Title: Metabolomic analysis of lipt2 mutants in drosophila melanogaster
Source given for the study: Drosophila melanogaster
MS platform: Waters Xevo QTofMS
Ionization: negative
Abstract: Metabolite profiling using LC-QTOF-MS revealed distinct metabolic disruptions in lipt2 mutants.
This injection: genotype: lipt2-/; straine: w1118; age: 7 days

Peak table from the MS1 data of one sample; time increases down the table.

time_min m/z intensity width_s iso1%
8.26 171.030 3.0e1 6 -
8.27 129.019 6.5e1 22 -
8.29 158.989 4.7e1 37 -
8.32 217.002 6.6e1 7 -
8.33 175.024 1.2e2 6 8
8.34 87.008 6.8e1 6 4
8.34 280.131 3.0e1 8 -
8.36 606.073 2.4e2 4 -
8.36 644.032 6.3e1 4 -
8.45 127.000 7.3e1 61 -
8.52 169.049 9.3e1 23 -
8.57 217.004 5.8e1 7 -
8.63 158.991 4.4e1 10 -
8.67 113.024 3.9e1 7 16
8.70 132.946 3.3e1 70 -
8.84 217.005 5.6e1 31 -
8.84 191.089 5.1e1 6 -
8.84 183.044 3.1e1 6 -
8.85 247.038 9.6e1 6 -
9.09 132.944 2.9e1 6 -
9.13 157.992 2.9e1 47 -
9.24 158.989 4.8e1 42 -
9.40 853.055 5.5e1 5 -
9.41 426.019 1.2e3 6 12
9.41 463.976 1.5e2 6 16
9.41 448.005 5.8e1 4 -
9.41 70.946 5.5e1 15 -
9.43 72.943 4.1e1 11 -
9.45 499.954 3.5e1 7 -
9.53 182.043 7.6e1 4 -
9.53 217.001 3.8e1 8 -
9.54 155.068 4.8e1 18 -
9.59 233.027 2.9e1 4 -
9.61 128.958 3.0e1 15 -
9.65 181.067 3.1e1 11 -
9.70 187.058 4.0e1 8 -
9.81 158.987 4.7e1 41 -
9.81 217.002 3.7e1 13 -
9.85 143.033 1.5e2 12 -
9.86 99.045 4.0e1 11 -
9.90 127.000 8.5e1 92 -
9.90 112.984 3.1e1 22 -
9.92 181.071 2.9e1 17 -
9.95 464.099 4.4e1 4 -
10.00 129.090 6.7e1 11 -
10.00 112.985 3.9e1 20 -
10.08 462.064 4.5e1 4 -
10.09 462.072 3.7e1 6 -
10.12 158.991 4.2e1 6 -
10.35 154.083 5.1e1 3 -
10.44 158.987 4.8e1 46 -
10.44 128.958 3.5e1 37 -
10.52 132.945 3.9e1 58 -
10.54 154.085 6.2e1 17 -
10.54 72.944 3.1e1 28 -
10.58 181.070 3.1e1 31 -
10.63 118.931 3.2e1 8 -
10.65 217.002 3.6e1 16 -
10.70 175.095 7.1e1 12 -
10.72 132.946 3.2e1 8 -
10.72 128.959 3.1e1 22 -
10.89 132.948 3.0e1 15 -
10.91 228.123 4.9e1 7 -
10.92 173.080 3.1e1 5 -
10.92 181.066 3.1e1 8 -
10.94 121.029 3.8e1 6 -
10.96 165.018 1.3e2 7 16
10.96 128.958 3.8e1 9 -
11.03 238.893 9.7e1 5 -
11.06 157.995 3.0e1 47 -
11.06 132.945 2.9e1 18 -
11.11 244.156 6.7e1 9 -
11.11 129.054 4.3e1 6 -
11.13 155.070 3.0e2 9 9
11.13 111.082 1.0e2 10 -
11.13 280.131 8.9e1 11 -
11.14 282.132 3.5e1 6 -
11.28 112.985 4.1e1 18 -
11.40 128.958 3.7e1 36 -
11.40 129.054 3.4e1 6 -
11.48 157.086 2.7e2 8 13
11.48 170.081 1.2e2 6 -
11.50 70.947 5.5e1 34 -
11.52 505.989 8.4e2 5 14
11.52 543.945 1.7e2 5 -
11.52 197.808 1.4e2 5 -
11.52 195.810 1.0e2 7 -
11.52 527.973 6.9e1 4 -
11.52 199.806 6.6e1 6 -
11.52 72.944 4.5e1 18 -
11.54 200.095 3.4e1 8 -
11.60 171.065 5.3e1 4 -
11.69 313.212 6.4e1 6 -
11.73 170.081 8.6e1 6 -
11.84 156.990 4.4e2 629 -
11.84 119.036 2.9e1 15 -
11.87 181.070 3.1e1 10 -
11.87 112.986 3.0e1 21 -
11.92 132.947 3.4e1 90 -
11.94 203.128 1.2e2 4 11
